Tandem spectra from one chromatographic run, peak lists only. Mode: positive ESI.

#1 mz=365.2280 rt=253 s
{"msms": [[123.093,124],[125.079,137],[291.119,141],[301.205,254],[305.198,134],[307.122,395],[329.176,236],[333.197,135],[347.427,999],[348.349,196]]}

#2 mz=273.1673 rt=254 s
{"msms": [[138.094,264],[158.998,181],[173.071,188],[193.092,209],[197.135,238],[237.130,322],[239.142,159],[245.223,247],[255.203,999],[256.299,780]]}

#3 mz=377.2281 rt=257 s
{"msms": [[123.054,167],[125.093,139],[177.192,156],[239.229,179],[264.265,153],[314.332,247],[320.127,170],[355.363,205],[359.417,999],[360.362,571]]}

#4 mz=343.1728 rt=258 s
{"msms": [[123.093,134],[181.091,115],[183.020,137],[195.103,281],[240.249,588],[255.162,999],[269.128,293],[297.305,115],[325.123,188],[326.207,172]]}

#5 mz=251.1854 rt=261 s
{"msms": [[59.044,261],[101.074,52],[117.035,756],[135.092,108],[175.092,677],[193.102,170],[233.108,999]]}

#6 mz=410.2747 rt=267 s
{"msms": [[97.016,204],[101.022,218],[123.043,374],[165.076,245],[295.310,242],[313.220,206],[329.245,920],[347.178,224],[392.283,999],[393.410,222]]}

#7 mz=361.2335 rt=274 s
{"msms": [[195.145,567],[209.098,604],[211.251,879],[213.204,802],[229.152,497],[269.273,466],[271.203,678],[287.242,750],[316.333,537],[343.244,999]]}

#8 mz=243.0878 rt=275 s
{"msms": [[116.154,141],[123.024,98],[140.152,86],[183.148,974],[197.158,92],[207.152,79],[211.139,165],[225.107,616],[226.123,999],[227.058,94]]}

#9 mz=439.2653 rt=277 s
{"msms": [[290.359,233],[321.275,238],[335.166,297],[351.284,266],[363.343,257],[365.293,245],[379.373,677],[382.311,246],[393.300,584],[421.326,999]]}

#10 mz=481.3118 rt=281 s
{"msms": [[123.121,155],[157.008,813],[353.364,180],[369.335,599],[387.338,879],[405.383,999],[423.197,939],[436.413,449],[463.401,470],[464.472,218]]}

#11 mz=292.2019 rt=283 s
{"msms": [[101.082,217],[141.064,97],[209.190,210],[218.125,381],[231.877,98],[241.130,129],[247.221,260],[264.286,171],[274.216,999],[275.149,202]]}

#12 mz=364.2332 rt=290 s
{"msms": [[95.079,248],[96.991,246],[99.052,207],[101.095,232],[113.074,530],[137.076,245],[167.124,285],[290.290,468],[346.387,999],[347.286,273]]}

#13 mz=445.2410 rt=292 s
{"msms": [[195.017,273],[253.115,186],[295.273,85],[311.230,160],[313.199,178],[341.067,114],[371.236,316],[385.339,174],[428.405,130],[429.180,999]]}

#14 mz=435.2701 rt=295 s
{"msms": [[322.970,322],[324.935,306],[351.229,455],[372.213,531],[379.174,366],[390.340,306],[393.175,266],[401.384,413],[417.332,999],[418.106,208]]}

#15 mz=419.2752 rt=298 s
{"msms": [[149.030,297],[227.050,329],[327.264,274],[345.222,955],[356.184,475],[361.311,365],[363.199,436],[374.392,498],[401.265,999],[402.255,413]]}

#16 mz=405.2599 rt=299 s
{"msms": [[253.876,255],[260.852,246],[273.207,221],[308.198,269],[342.209,548],[345.128,769],[347.228,828],[360.235,394],[369.767,307],[387.304,999]]}

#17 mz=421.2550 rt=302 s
{"msms": [[113.061,174],[123.108,157],[169.100,124],[215.109,155],[325.333,462],[359.305,360],[377.194,271],[387.349,150],[404.281,999],[405.364,194]]}

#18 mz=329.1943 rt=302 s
{"msms": [[98.984,939],[118.972,111],[174.993,100],[183.063,83],[197.079,89],[197.115,241],[226.886,93],[255.157,106],[269.134,54],[329.194,999]]}

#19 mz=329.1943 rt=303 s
{"msms": [[175.026,88],[197.071,211],[213.077,89],[241.158,76],[250.996,679],[253.001,999],[255.167,276],[269.171,204],[311.143,141],[312.283,87]]}

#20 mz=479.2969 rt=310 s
{"msms": [[213.108,114],[321.309,260],[335.252,115],[339.194,170],[392.346,121],[398.388,125],[403.366,137],[416.079,276],[421.493,399],[461.380,999]]}

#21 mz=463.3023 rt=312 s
{"msms": [[227.174,90],[305.171,167],[327.134,57],[343.294,65],[387.269,78],[389.305,103],[405.387,101],[418.945,118],[445.976,999],[454.852,64]]}

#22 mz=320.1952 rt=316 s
{"msms": [[97.061,123],[125.046,187],[157.164,209],[163.173,125],[195.150,146],[227.200,138],[237.139,122],[245.202,178],[285.267,219],[303.180,999]]}

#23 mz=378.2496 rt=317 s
{"msms": [[99.118,235],[111.078,59],[115.028,77],[141.127,66],[262.060,103],[278.960,78],[292.267,476],[333.183,93],[360.376,999],[361.216,125]]}

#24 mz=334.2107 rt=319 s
{"msms": [[83.098,167],[113.047,121],[139.111,183],[169.061,235],[251.132,204],[260.061,249],[289.131,148],[293.333,165],[316.221,999],[317.371,403]]}

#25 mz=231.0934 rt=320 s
{"msms": [[125.097,189],[133.063,282],[151.095,86],[175.078,999],[185.088,78],[187.099,99],[189.175,354],[203.123,545],[213.163,793],[214.215,172]]}

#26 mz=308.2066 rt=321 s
{"msms": [[101.003,210],[152.131,60],[180.195,38],[235.074,40],[247.265,41],[263.135,224],[264.218,42],[273.222,61],[290.302,422],[291.295,999]]}

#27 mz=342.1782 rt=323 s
{"msms": [[242.182,725],[281.806,367],[289.163,201],[297.306,203],[298.338,284],[300.998,174],[307.171,429],[310.288,159],[324.225,999],[333.941,242]]}

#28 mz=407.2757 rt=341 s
{"msms": [[88.056,246],[239.153,213],[305.249,284],[334.320,290],[344.235,309],[347.231,255],[362.321,999],[372.327,501],[389.363,530],[390.306,430]]}

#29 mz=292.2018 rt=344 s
{"msms": [[113.046,135],[193.064,93],[209.172,767],[217.827,267],[229.117,126],[247.146,893],[256.293,140],[260.225,222],[274.311,999],[275.228,163]]}

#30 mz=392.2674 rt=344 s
{"msms": [[149.023,56],[289.202,89],[290.206,71],[292.202,999],[307.213,201],[308.215,206],[373.259,45],[374.263,108]]}

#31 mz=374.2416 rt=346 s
{"msms": [[123.051,174],[136.989,146],[269.177,163],[291.153,288],[311.287,296],[314.264,166],[329.213,574],[339.152,202],[356.359,353],[357.278,999]]}

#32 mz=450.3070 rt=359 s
{"msms": [[353.286,121],[387.308,390],[392.376,999],[394.156,729],[405.315,160],[408.439,156],[414.506,176],[432.432,787],[433.396,175],[438.673,134]]}

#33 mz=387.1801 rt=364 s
{"msms": [[96.961,35],[104.963,999],[118.932,64],[126.997,146],[145.075,39],[233.131,39],[263.048,142],[265.051,126],[281.128,366],[369.152,85]]}

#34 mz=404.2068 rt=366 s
{"msms": [[90.920,499],[136.947,475],[187.932,442],[218.914,598],[359.215,999]]}

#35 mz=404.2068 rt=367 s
{"msms": [[107.037,82],[304.175,91],[318.910,138],[341.278,380],[359.286,232],[362.315,81],[369.238,167],[372.386,64],[386.176,462],[387.283,999]]}

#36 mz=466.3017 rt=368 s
{"msms": [[379.288,35],[392.325,47],[403.301,34],[406.237,37],[408.421,57],[419.470,44],[421.331,166],[447.661,51],[448.399,270],[449.317,999]]}

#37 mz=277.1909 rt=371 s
{"msms": [[149.106,211],[151.164,75],[203.212,401],[205.115,116],[219.209,135],[221.152,198],[231.205,170],[245.240,91],[259.193,999],[260.190,93]]}

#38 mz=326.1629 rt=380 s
{"msms": [[184.178,93],[251.101,236],[252.238,92],[267.161,332],[281.289,190],[291.332,274],[294.293,216],[308.161,999],[309.344,353],[311.238,150]]}

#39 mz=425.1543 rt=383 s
{"msms": [[365.205,44],[380.356,32],[390.357,114],[407.314,102],[408.350,999]]}

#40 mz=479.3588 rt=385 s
{"msms": [[292.251,169],[392.377,719],[394.922,54],[416.310,80],[419.397,73],[421.318,102],[434.334,257],[444.478,97],[461.527,221],[462.403,999]]}

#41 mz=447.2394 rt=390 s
{"msms": [[141.071,539],[289.093,824],[307.237,130],[387.336,159],[388.291,152],[402.339,255],[411.445,126],[429.300,246],[430.342,154],[431.229,999]]}

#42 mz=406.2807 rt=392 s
{"msms": [[141.027,106],[304.199,999],[306.208,127],[332.171,100],[346.068,130],[361.169,867],[362.248,149],[370.363,106],[388.318,860],[389.198,472]]}

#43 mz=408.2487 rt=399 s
{"msms": [[292.210,999],[332.336,296],[360.268,134],[361.344,88],[362.280,45],[363.312,110],[373.236,43],[391.332,298]]}

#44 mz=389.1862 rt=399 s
{"msms": [[105.070,999],[106.073,575],[107.076,133],[333.192,616]]}

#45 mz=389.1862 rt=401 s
{"msms": [[105.012,653],[106.055,387],[107.117,89],[127.973,83],[265.126,154],[282.098,124],[283.093,275],[288.346,104],[333.224,999],[371.335,202]]}

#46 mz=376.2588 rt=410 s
{"msms": [[209.139,162],[210.174,85],[292.258,98],[293.277,999],[302.286,549],[313.314,223],[316.365,86],[320.322,126],[358.292,863],[359.255,97]]}

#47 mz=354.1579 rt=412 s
{"msms": [[99.855,28],[103.075,300],[170.079,33],[171.105,35],[203.763,30],[213.248,31],[270.098,74],[285.009,111],[342.898,29],[354.158,999]]}

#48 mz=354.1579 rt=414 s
{"msms": [[103.059,999],[175.213,544],[196.059,192],[251.209,344],[252.109,739],[280.262,290],[318.240,241],[322.360,248],[326.207,253],[337.257,917]]}

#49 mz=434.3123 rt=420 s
{"msms": [[283.087,59],[292.210,34],[371.368,34],[376.355,290],[387.256,39],[388.259,445],[389.245,999],[392.374,48],[416.348,63],[424.980,36]]}

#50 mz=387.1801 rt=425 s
{"msms": [[97.028,39],[104.997,999],[118.959,75],[126.946,141],[145.012,46],[233.079,60],[245.071,44],[263.079,178],[265.122,110],[281.106,456]]}

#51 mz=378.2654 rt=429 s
{"msms": [[209.172,61],[210.105,98],[293.236,364],[294.236,999],[295.246,203],[302.352,107],[303.252,396],[304.232,131],[359.332,746],[360.335,230]]}

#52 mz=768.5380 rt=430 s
{"msms": [[384.293,481],[465.340,265],[585.422,213],[633.592,246],[647.181,449],[669.278,350],[710.093,389],[724.143,999],[725.237,514],[751.633,739]]}

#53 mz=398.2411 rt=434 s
{"msms": [[233.268,98],[299.202,183],[326.271,121],[338.133,126],[339.274,164],[352.234,189],[353.301,156],[362.356,150],[380.308,999],[381.317,318]]}

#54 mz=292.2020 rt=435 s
{"msms": [[125.010,82],[209.105,999],[210.082,262],[247.221,86],[250.190,65],[254.082,48],[257.293,53],[261.232,96],[274.289,354],[275.300,317]]}

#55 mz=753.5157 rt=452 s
{"msms": [[205.251,44],[237.950,42],[303.165,39],[334.095,42],[376.259,551],[377.262,999],[378.265,511],[423.808,42],[456.960,38],[564.012,39]]}

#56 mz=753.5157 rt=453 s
{"msms": [[376.310,494],[377.325,999],[378.309,552]]}

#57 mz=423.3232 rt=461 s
{"msms": [[377.263,194],[378.265,999],[423.322,131]]}

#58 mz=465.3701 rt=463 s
{"msms": [[345.237,87],[377.420,562],[378.348,999],[381.055,178],[402.384,544],[405.309,118],[420.461,270],[429.249,81],[447.425,290],[448.274,304]]}

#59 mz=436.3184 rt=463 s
{"msms": [[91.949,73],[185.851,83],[279.237,75],[292.884,67],[376.258,199],[377.263,999],[378.264,120],[384.144,62],[391.125,64],[393.337,92]]}

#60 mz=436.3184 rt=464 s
{"msms": [[251.805,46],[334.122,54],[376.223,358],[377.269,999],[378.320,163],[391.305,117],[394.010,32],[418.283,167]]}

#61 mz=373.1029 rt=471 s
{"msms": [[173.017,102],[189.085,127],[254.900,127],[313.157,277],[327.216,133],[338.284,87],[340.351,90],[355.411,190],[356.282,202],[357.145,999]]}

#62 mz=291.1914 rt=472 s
{"msms": [[121.121,107],[149.136,203],[209.166,496],[218.177,170],[231.175,296],[233.198,234],[245.213,211],[261.247,114],[273.178,999],[274.185,314]]}

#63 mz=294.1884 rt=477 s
{"msms": [[150.054,38],[192.111,59],[209.151,999],[210.128,999],[211.194,163],[219.238,77],[246.064,38],[275.255,306],[276.312,281]]}

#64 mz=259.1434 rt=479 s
{"msms": [[149.116,109],[185.164,109],[200.094,60],[203.137,412],[216.137,58],[217.090,999],[227.195,56],[229.286,48],[231.109,129],[241.224,124]]}

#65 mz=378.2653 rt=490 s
{"msms": [[209.260,58],[276.246,84],[293.351,353],[294.302,999],[295.314,374],[302.327,106],[303.335,449],[304.362,159],[359.306,685],[360.397,335]]}

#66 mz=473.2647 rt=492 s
{"msms": [[270.151,202],[343.907,827],[362.322,281],[373.388,234],[415.386,196],[417.402,186],[431.191,219],[437.215,206],[455.210,999],[456.254,541]]}

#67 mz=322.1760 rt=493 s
{"msms": [[206.133,77],[210.141,106],[248.167,80],[264.225,87],[266.203,999],[276.190,133],[277.067,112],[278.268,69],[304.261,441],[305.138,149]]}

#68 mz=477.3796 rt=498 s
{"msms": [[102.035,999],[364.305,70],[365.348,47],[376.274,141],[390.350,108],[418.288,56],[421.383,124],[459.368,56],[460.371,139]]}

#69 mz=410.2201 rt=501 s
{"msms": [[281.201,153],[308.262,464],[309.136,999],[326.253,211],[327.338,271],[336.306,136],[365.299,131],[392.312,583],[393.355,631],[395.230,133]]}

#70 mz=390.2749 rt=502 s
{"msms": [[305.288,180],[306.260,326],[307.243,552],[316.304,255],[327.304,168],[346.289,140],[347.266,151],[355.244,170],[372.261,999],[373.287,284]]}

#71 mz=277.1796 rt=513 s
{"msms": [[109.101,636],[135.080,185],[137.096,231],[149.060,944],[189.127,130],[215.143,173],[217.158,391],[221.117,275],[259.169,349],[277.177,999]]}

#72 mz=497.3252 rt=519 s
{"msms": [[339.028,106],[351.352,101],[391.682,104],[410.330,583],[423.457,218],[439.219,283],[441.352,812],[452.491,113],[479.274,395],[480.448,999]]}

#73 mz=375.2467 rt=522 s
{"msms": [[209.168,136],[270.286,197],[293.298,602],[302.286,515],[312.343,107],[315.155,126],[329.359,87],[357.307,459],[358.318,999],[359.170,113]]}

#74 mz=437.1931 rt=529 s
{"msms": [[140.107,51],[140.145,25],[210.186,124],[227.213,49],[237.030,24],[283.884,24],[327.379,22],[367.310,25],[392.280,44],[437.193,999]]}

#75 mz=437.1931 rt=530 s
{"msms": [[210.247,418],[310.288,320],[374.322,214],[377.237,428],[379.322,478],[391.672,387],[392.416,999],[405.257,250],[419.426,944],[420.481,765]]}

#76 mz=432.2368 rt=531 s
{"msms": [[98.984,257],[105.070,38],[133.086,52],[208.952,47],[210.950,85],[331.130,725],[387.193,999]]}

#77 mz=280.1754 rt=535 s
{"msms": [[89.043,438],[144.984,999],[150.134,56],[151.027,309],[205.177,81],[206.153,235],[207.059,233],[232.125,70],[262.297,330],[263.218,579]]}

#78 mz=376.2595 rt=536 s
{"msms": [[257.265,163],[292.338,169],[293.213,772],[294.185,461],[302.118,332],[303.301,318],[317.347,230],[321.111,211],[358.428,274],[359.380,999]]}

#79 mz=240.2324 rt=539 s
{"msms": [[123.088,224],[134.011,133],[155.004,122],[171.207,457],[180.017,146],[181.095,209],[195.185,908],[211.025,259],[222.243,999],[224.042,414]]}

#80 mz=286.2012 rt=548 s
{"msms": [[99.969,69],[170.049,83],[185.135,186],[203.199,94],[228.104,154],[243.266,176],[257.211,68],[268.262,503],[269.253,999],[270.203,79]]}

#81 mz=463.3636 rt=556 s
{"msms": [[251.171,49],[361.211,84],[376.361,759],[403.396,79],[405.278,94],[407.210,183],[427.191,75],[431.682,86],[446.040,999],[455.011,49]]}

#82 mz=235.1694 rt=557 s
{"msms": [[95.087,66],[114.990,93],[125.123,169],[149.033,86],[151.054,108],[161.114,171],[165.118,100],[179.149,183],[189.209,114],[217.232,999]]}

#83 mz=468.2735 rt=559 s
{"msms": [[328.371,154],[338.144,155],[355.700,156],[379.653,228],[383.320,342],[408.395,351],[409.184,155],[410.401,288],[438.108,195],[451.510,999]]}

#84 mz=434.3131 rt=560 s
{"msms": [[155.136,126],[319.316,84],[376.388,227],[388.381,83],[389.303,393],[398.349,172],[403.130,147],[416.264,999],[417.299,181],[425.449,347]]}

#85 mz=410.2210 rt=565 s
{"msms": [[128.953,57],[155.182,30],[163.998,30],[261.326,22],[333.379,28],[361.671,24],[410.217,999]]}

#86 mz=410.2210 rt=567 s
{"msms": [[308.235,230],[309.124,170],[326.174,150],[350.188,183],[352.257,209],[359.315,109],[365.366,132],[374.265,410],[392.431,999],[393.257,600]]}

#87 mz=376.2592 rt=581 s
{"msms": [[209.075,165],[270.284,118],[292.161,177],[293.166,317],[302.324,286],[331.255,999],[341.225,225],[345.688,127],[358.204,998],[359.175,175]]}

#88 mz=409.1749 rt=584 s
{"msms": [[140.121,137],[349.299,220],[351.383,311],[353.246,165],[364.202,159],[373.416,175],[374.345,130],[390.801,530],[391.410,999],[392.388,441]]}

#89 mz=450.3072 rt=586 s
{"msms": [[221.232,31],[392.421,999],[405.377,38],[406.467,64],[408.036,43],[415.502,77],[431.515,43],[432.460,112],[433.391,114],[434.390,38]]}

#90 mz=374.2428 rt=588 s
{"msms": [[257.267,153],[262.176,145],[289.100,148],[290.356,209],[311.303,171],[329.183,437],[339.271,152],[356.341,999],[357.266,726],[358.241,247]]}

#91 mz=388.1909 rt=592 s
{"msms": [[105.033,819],[143.052,151],[151.094,150],[221.096,999],[248.052,148],[277.029,164],[304.166,734],[332.134,449]]}

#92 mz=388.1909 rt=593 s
{"msms": [[105.033,31],[221.160,999],[297.111,214],[304.277,135],[325.223,153],[331.332,71],[332.120,176],[343.204,65],[370.220,89],[371.316,194]]}

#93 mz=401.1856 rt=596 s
{"msms": [[140.977,400],[149.056,403],[184.964,334],[333.341,342],[343.131,999],[346.243,299],[358.797,499]]}

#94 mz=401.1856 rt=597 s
{"msms": [[120.997,77],[247.273,113],[271.165,126],[300.261,146],[301.201,182],[341.263,291],[355.359,107],[365.344,84],[383.290,999],[384.428,394]]}

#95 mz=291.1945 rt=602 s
{"msms": [[123.035,99],[149.102,211],[150.982,463],[181.137,92],[187.051,115],[207.090,175],[219.064,87],[231.172,112],[255.223,92],[273.212,999]]}

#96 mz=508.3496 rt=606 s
{"msms": [[323.266,279],[421.067,367],[423.184,705],[445.366,846],[448.286,878],[463.371,403],[465.052,221],[490.660,999],[491.413,918],[499.075,374]]}

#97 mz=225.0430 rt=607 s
{"msms": [[105.033,999],[166.957,433],[184.969,41],[197.095,33],[207.175,67],[209.029,189],[211.008,55]]}

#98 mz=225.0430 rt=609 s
{"msms": [[105.033,521],[143.054,74],[153.083,101],[169.202,141],[183.096,87],[189.239,85],[197.228,78],[207.142,999],[209.121,415],[211.015,85]]}

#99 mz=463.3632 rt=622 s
{"msms": [[361.439,177],[376.326,559],[389.334,130],[402.939,134],[426.969,109],[435.358,108],[445.434,493],[446.199,999],[447.163,108],[455.056,498]]}

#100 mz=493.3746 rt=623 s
{"msms": [[102.109,567],[392.358,999],[405.406,119],[433.400,142],[435.349,105],[448.428,125],[475.413,230],[476.395,226],[482.430,138],[484.794,165]]}

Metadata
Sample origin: Homo sapiens
Instrument: LTQ Orbitrap Velos
Study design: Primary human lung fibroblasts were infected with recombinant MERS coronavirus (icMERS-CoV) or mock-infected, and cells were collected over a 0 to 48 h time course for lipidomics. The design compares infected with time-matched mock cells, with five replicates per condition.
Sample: treatment: mock infection (no virus); time: 12 h; material: primary lung fibroblasts; method: lipidomics LC-MS/MS, positive mode, HSS T3, LTQ Orbitrap Velos
Data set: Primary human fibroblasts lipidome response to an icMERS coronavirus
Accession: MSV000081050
